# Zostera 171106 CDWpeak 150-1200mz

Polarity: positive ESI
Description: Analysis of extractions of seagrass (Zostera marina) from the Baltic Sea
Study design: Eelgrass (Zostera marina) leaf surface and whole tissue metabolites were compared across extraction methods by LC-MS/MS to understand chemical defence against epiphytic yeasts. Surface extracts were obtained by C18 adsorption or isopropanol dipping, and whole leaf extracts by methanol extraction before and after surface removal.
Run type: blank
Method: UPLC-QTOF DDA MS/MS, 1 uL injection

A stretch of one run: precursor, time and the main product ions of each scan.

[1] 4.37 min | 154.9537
    153.0703 999

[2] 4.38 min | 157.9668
    150.0351 500
    156.0766 480
    156.1085 999

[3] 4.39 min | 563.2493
    195.1055 999
    197.1199 271
    228.1590 330
    293.0829 320
    368.9879 369
    375.0352 291
    393.2191 310
    398.7128 301
    469.9464 301
    483.9500 281
    486.4403 320
    519.2720 369
    531.6734 388
    547.2787 397

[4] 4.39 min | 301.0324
    191.0898 481
    205.8518 601
    214.8653 407
    217.8616 582
    217.9981 462
    219.9493 999
    228.0560 656
    244.1150 610
    258.8855 657
    259.0460 554
    262.8573 527
    282.2078 795
    285.1793 675
    286.2276 545

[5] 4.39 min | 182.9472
    155.0452 999
    155.0549 432
    162.0261 386
    166.0734 345

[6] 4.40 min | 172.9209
    153.0536 59
    155.0857 188
    156.0363 92
    157.0851 78
    158.0030 999
    158.1300 258
    158.9576 92
    162.1311 73
    168.9153 68

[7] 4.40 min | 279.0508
    195.9110 261
    199.9988 508
    201.0457 999
    202.0483 199
    239.0376 262
    239.0844 225
    240.8913 180
    240.9797 448

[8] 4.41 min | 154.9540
    153.9643 60
    153.9966 113
    154.0072 40
    154.0656 83
    154.1177 46
    154.9667 50
    154.9886 999
    155.0316 42
    155.0400 54
    155.0583 79
    155.0667 50
    155.1109 56
    155.1198 58
    155.1571 52

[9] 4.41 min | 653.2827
    172.9739 150
    440.0570 89
    463.2790 100
    464.2854 114
    499.2194 92
    579.3019 999
    580.2933 132
    580.3243 131
    581.3047 148
    610.6413 159
    619.2526 100
    635.3127 117
    635.3394 217
    653.2770 167

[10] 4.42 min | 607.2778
    289.1018 261
    312.8431 243
    320.0119 243
    365.1113 261
    387.2797 420
    399.9680 495
    418.2459 261
    441.7741 999
    476.1805 448
    523.8198 345
    531.8603 317
    548.3307 495
    591.3008 299
    593.2791 327

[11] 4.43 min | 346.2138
    164.1202 246
    176.9295 130
    216.0018 166
    227.1631 999
    227.1707 434
    228.1646 151
    260.7967 114
    263.8629 106
    266.0052 125
    273.1646 106
    290.1422 96
    301.1279 189
    306.1455 99
    307.0505 163

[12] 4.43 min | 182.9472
    155.0467 535
    163.0909 999
    164.1081 549
    165.0512 746
    169.0102 605
